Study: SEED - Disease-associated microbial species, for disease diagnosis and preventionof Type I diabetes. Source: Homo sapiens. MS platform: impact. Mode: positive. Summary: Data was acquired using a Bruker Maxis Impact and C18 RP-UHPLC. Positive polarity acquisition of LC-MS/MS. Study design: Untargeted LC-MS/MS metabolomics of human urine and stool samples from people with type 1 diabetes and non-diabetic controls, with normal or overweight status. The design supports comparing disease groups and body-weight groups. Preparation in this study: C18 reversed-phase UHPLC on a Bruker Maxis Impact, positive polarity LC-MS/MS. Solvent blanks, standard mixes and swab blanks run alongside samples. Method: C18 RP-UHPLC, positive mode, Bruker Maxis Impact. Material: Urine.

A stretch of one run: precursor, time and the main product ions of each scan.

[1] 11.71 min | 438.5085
436.4140, 0.031 | 438.5049, 1.000

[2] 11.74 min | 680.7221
158.9619, 0.036 | 226.9517, 0.070 | 243.1002, 0.020 | 270.9835, 0.027 | 337.1063, 0.438 | 338.1085, 0.092 | 365.1368, 1.000 | 366.1407, 0.196 | 367.1412, 0.053 | 380.2552, 0.021 | 389.2591, 0.023 | 409.2686, 0.024 | 467.3110, 0.020 | 666.4539, 0.028 | 667.6386, 0.021 | 677.4557, 0.028 | 678.4578, 0.047 | 680.7170, 0.470

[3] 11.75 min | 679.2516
132.9863, 0.031 | 135.0036, 0.031 | 158.9652, 0.061 | 226.9509, 0.066 | 268.9671, 0.029 | 270.9787, 0.045 | 337.1064, 0.529 | 338.1088, 0.083 | 365.1378, 1.000 | 366.1407, 0.214 | 367.1499, 0.030 | 380.2524, 0.021 | 447.2970, 0.024 | 467.3116, 0.046 | 496.3304, 0.023 | 677.3496, 0.034 | 677.4776, 0.036

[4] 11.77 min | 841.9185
158.9660, 0.020 | 226.9520, 0.159 | 294.9407, 0.018 | 362.9279, 0.058 | 430.9141, 0.055 | 467.3144, 0.010 | 496.3304, 0.011 | 498.9070, 0.008 | 706.6278, 0.010 | 783.5477, 0.036 | 783.8762, 0.020 | 784.1989, 0.019 | 784.8923, 0.007 | 822.2346, 0.030 | 822.5734, 0.021 | 822.9067, 0.011 | 823.2452, 0.009 | 823.5818, 0.010 | 838.2499, 0.008 | 838.5771, 0.009 | 839.5815, 0.010 | 841.9189, 1.000

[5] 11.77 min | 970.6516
226.9518, 0.153 | 227.2003, 0.038 | 255.2280, 0.017 | 362.9261, 0.092 | 430.9138, 0.090 | 498.9007, 0.018 | 566.8823, 0.015 | 634.8771, 0.019 | 968.6280, 0.024 | 970.6531, 1.000

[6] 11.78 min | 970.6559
158.9657, 0.038 | 226.9515, 0.148 | 227.2040, 0.030 | 294.9447, 0.014 | 362.9262, 0.092 | 401.9393, 0.013 | 430.9156, 0.109 | 498.8994, 0.028 | 566.8889, 0.017 | 634.8854, 0.016 | 968.3063, 0.013 | 968.6121, 0.017 | 970.6515, 1.000

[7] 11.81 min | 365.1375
90.9770, 0.874 | 105.0338, 0.062 | 158.9647, 0.459 | 226.9529, 0.191 | 243.0977, 0.041 | 363.2091, 0.028 | 365.1377, 1.000

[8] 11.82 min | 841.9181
158.9661, 0.012 | 226.9527, 0.154 | 227.9559, 0.007 | 294.9401, 0.020 | 362.9290, 0.065 | 430.9157, 0.042 | 467.3029, 0.007 | 496.3312, 0.008 | 498.9021, 0.008 | 566.8898, 0.007 | 706.6370, 0.008 | 783.5449, 0.022 | 783.8828, 0.015 | 784.2111, 0.013 | 784.5459, 0.007 | 822.2365, 0.014 | 822.5663, 0.020 | 822.9073, 0.015 | 823.2286, 0.008 | 823.5599, 0.008 | 838.5585, 0.009 | 841.9205, 1.000

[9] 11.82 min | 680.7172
226.9544, 0.064 | 270.9824, 0.031 | 337.1062, 0.480 | 338.1125, 0.064 | 365.1372, 1.000 | 366.1418, 0.219 | 367.1438, 0.037 | 665.9451, 0.022 | 666.2056, 0.052 | 680.7185, 0.428

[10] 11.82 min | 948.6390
158.9653, 0.018 | 226.9539, 0.122 | 227.1975, 0.025 | 265.9614, 0.105 | 337.1022, 0.024 | 362.9316, 0.033 | 401.9396, 0.034 | 430.9153, 0.030 | 469.9266, 0.032 | 900.3035, 0.017 | 947.1194, 0.017 | 948.6378, 1.000

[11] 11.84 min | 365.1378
90.9771, 0.779 | 105.0337, 0.036 | 158.9663, 0.408 | 226.9534, 0.122 | 243.1021, 0.041 | 365.1387, 1.000

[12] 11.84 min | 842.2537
158.9655, 0.026 | 226.9530, 0.205 | 294.9440, 0.026 | 362.9298, 0.067 | 363.9338, 0.015 | 430.9146, 0.049 | 438.2894, 0.011 | 498.9070, 0.016 | 525.3515, 0.008 | 783.5453, 0.011 | 783.8793, 0.022 | 784.2158, 0.023 | 822.2398, 0.026 | 822.5740, 0.027 | 822.9086, 0.011 | 823.2368, 0.010 | 838.9070, 0.009 | 839.5756, 0.009 | 839.6685, 0.008 | 840.5635, 0.009 | 842.2542, 1.000

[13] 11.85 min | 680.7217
158.9673, 0.027 | 226.9551, 0.064 | 337.0672, 0.041 | 337.1074, 0.430 | 338.1101, 0.092 | 339.1159, 0.030 | 365.1378, 1.000 | 366.1404, 0.142 | 367.1429, 0.022 | 666.4683, 0.026 | 677.4777, 0.021 | 680.7200, 0.350

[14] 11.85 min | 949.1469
226.9518, 0.123 | 227.2035, 0.034 | 255.2347, 0.015 | 265.9671, 0.057 | 311.3006, 0.019 | 362.9323, 0.018 | 401.9390, 0.027 | 430.9186, 0.032 | 469.9286, 0.022 | 545.9009, 0.014 | 673.8901, 0.015 | 841.9147, 0.015 | 899.9671, 0.018 | 945.6271, 0.019 | 947.1326, 0.027 | 949.1427, 1.000

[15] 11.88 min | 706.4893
90.9766, 0.044 | 129.9851, 0.013 | 158.9643, 0.137 | 226.9518, 0.432 | 227.9563, 0.036 | 228.9547, 0.021 | 265.9617, 0.013 | 294.9364, 0.018 | 362.9304, 0.040 | 365.1375, 0.216 | 366.1444, 0.042 | 367.1401, 0.015 | 430.9180, 0.013 | 467.3169, 0.015 | 686.8052, 0.022 | 687.1284, 0.031 | 703.4253, 0.014 | 703.5185, 0.018 | 703.9587, 0.013 | 704.2253, 0.015 | 704.5099, 0.031 | 706.4866, 1.000

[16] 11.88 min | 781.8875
226.9518, 0.939 | 265.9631, 0.427 | 380.2524, 0.337 | 409.2693, 0.681 | 438.2917, 0.622 | 467.3113, 0.363 | 467.8076, 0.293 | 496.3329, 0.318 | 525.3474, 0.340 | 525.8583, 0.323 | 612.9117, 0.328 | 738.5106, 0.333 | 778.2054, 0.924 | 778.5384, 1.000 | 778.7978, 0.618 | 778.8752, 0.408 | 779.0497, 0.432 | 779.1941, 0.330 | 779.2926, 0.323 | 779.5356, 0.540 | 780.2805, 0.410

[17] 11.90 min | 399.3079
90.9768, 0.072 | 129.9874, 0.104 | 158.9652, 0.051 | 197.9763, 0.050 | 397.2924, 0.040 | 397.3292, 0.034 | 399.3099, 1.000

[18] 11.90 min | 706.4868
90.9762, 0.023 | 158.9649, 0.096 | 159.9693, 0.010 | 226.9530, 0.366 | 227.9535, 0.019 | 228.9572, 0.011 | 265.9694, 0.010 | 294.9431, 0.024 | 362.9295, 0.028 | 365.1384, 0.192 | 366.1428, 0.029 | 687.1404, 0.009 | 703.5000, 0.014 | 703.6543, 0.012 | 704.2153, 0.011 | 704.4735, 0.014 | 704.5056, 0.018 | 704.7166, 0.013 | 704.9761, 0.009 | 706.4879, 1.000

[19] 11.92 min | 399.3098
85.9983, 0.045 | 129.9877, 0.171 | 397.3009, 0.030 | 399.3098, 1.000

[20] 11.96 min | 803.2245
226.9523, 0.088 | 256.9672, 0.023 | 265.9640, 0.026 | 362.9304, 0.031 | 778.1823, 0.019 | 783.5426, 0.670 | 783.6546, 0.021 | 783.7086, 0.020 | 783.8776, 0.856 | 784.0208, 0.021 | 784.2122, 0.510 | 784.5457, 0.301 | 784.7902, 0.017 | 784.8786, 0.063 | 785.2294, 0.037 | 799.5465, 0.032 | 800.2155, 0.018 | 800.5702, 0.020 | 801.5240, 0.018 | 803.2246, 1.000

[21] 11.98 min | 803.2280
158.9669, 0.024 | 226.9511, 0.078 | 265.9637, 0.030 | 777.8785, 0.015 | 783.5406, 0.490 | 783.6946, 0.015 | 783.8761, 0.614 | 784.2126, 0.446 | 784.5439, 0.178 | 784.8775, 0.069 | 785.2169, 0.028 | 785.5524, 0.018 | 799.5452, 0.015 | 801.2994, 0.017 | 801.6398, 0.013 | 803.2249, 1.000

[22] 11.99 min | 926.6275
158.9636, 0.023 | 226.9523, 0.123 | 243.9397, 0.018 | 265.9631, 0.022 | 283.2673, 0.017 | 294.9395, 0.021 | 362.9305, 0.017 | 379.9123, 0.022 | 430.9096, 0.034 | 447.9034, 0.036 | 498.9010, 0.017 | 651.8640, 0.019 | 880.2818, 0.021 | 880.6058, 0.027 | 881.6273, 0.022 | 899.9664, 0.063 | 900.3032, 0.043 | 900.6061, 0.029 | 926.6272, 1.000

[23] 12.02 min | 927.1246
90.9766, 0.020 | 226.9535, 0.127 | 256.9714, 0.017 | 265.9650, 0.017 | 294.9390, 0.025 | 311.3017, 0.016 | 311.9306, 0.015 | 362.9246, 0.037 | 379.9150, 0.020 | 447.9055, 0.026 | 515.8784, 0.014 | 880.5916, 0.019 | 880.9556, 0.023 | 900.6439, 0.021 | 924.6334, 0.014 | 925.5746, 0.018 | 925.6201, 0.020 | 927.1293, 1.000

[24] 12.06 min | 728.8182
158.9643, 0.078 | 226.9527, 0.193 | 265.9628, 0.047 | 685.4423, 0.046 | 706.1540, 0.707 | 706.3249, 0.040 | 706.4852, 1.000 | 706.8209, 0.675 | 707.1562, 0.292 | 707.4863, 0.163 | 709.7325, 0.075 | 709.9891, 0.046 | 710.2389, 0.049 | 725.1576, 0.121 | 725.4310, 0.040 | 725.4979, 0.223 | 725.8325, 0.126 | 726.1715, 0.188 | 726.5099, 0.071

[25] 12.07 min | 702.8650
90.9763, 0.051 | 158.9643, 0.222 | 216.9219, 0.031 | 226.9534, 1.000 | 227.9575, 0.042 | 294.9412, 0.054 | 362.9268, 0.180 | 365.1353, 0.119 | 430.9117, 0.060 | 666.2115, 0.025 | 699.8676, 0.023 | 700.1002, 0.025 | 700.2262, 0.021 | 700.7156, 0.023 | 701.1446, 0.022

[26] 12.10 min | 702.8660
90.9770, 0.084 | 158.9638, 0.221 | 226.9529, 1.000 | 227.9559, 0.027 | 265.9585, 0.020 | 294.9403, 0.049 | 362.9260, 0.160 | 365.1365, 0.066 | 430.9167, 0.072 | 438.2859, 0.022 | 699.3472, 0.026 | 699.9673, 0.021 | 700.4811, 0.027

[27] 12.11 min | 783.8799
90.9774, 0.011 | 158.9642, 0.014 | 226.9534, 0.046 | 243.9432, 0.012 | 362.9323, 0.007 | 398.8727, 0.011 | 420.8582, 0.010 | 466.8639, 0.008 | 467.3008, 0.008 | 540.7884, 0.007 | 778.4587, 0.007 | 780.5315, 0.012 | 781.5425, 0.012 | 781.6522, 0.017 | 782.0355, 0.016 | 782.2879, 0.010 | 783.8801, 1.000

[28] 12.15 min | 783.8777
158.9659, 0.117 | 226.9527, 0.387 | 242.9303, 0.039 | 243.9421, 0.088 | 294.9406, 0.033 | 311.9351, 0.024 | 362.9304, 0.083 | 379.9188, 0.064 | 420.8681, 0.024 | 447.9064, 0.032 | 466.8663, 0.044 | 506.8549, 0.029 | 534.8595, 0.035 | 556.8329, 0.027 | 780.5328, 0.027 | 782.0388, 0.023 | 782.2960, 0.033 | 783.8761, 1.000

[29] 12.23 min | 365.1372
90.9768, 1.000 | 158.9651, 0.644 | 226.9537, 0.252 | 243.1018, 0.045 | 365.1381, 0.452
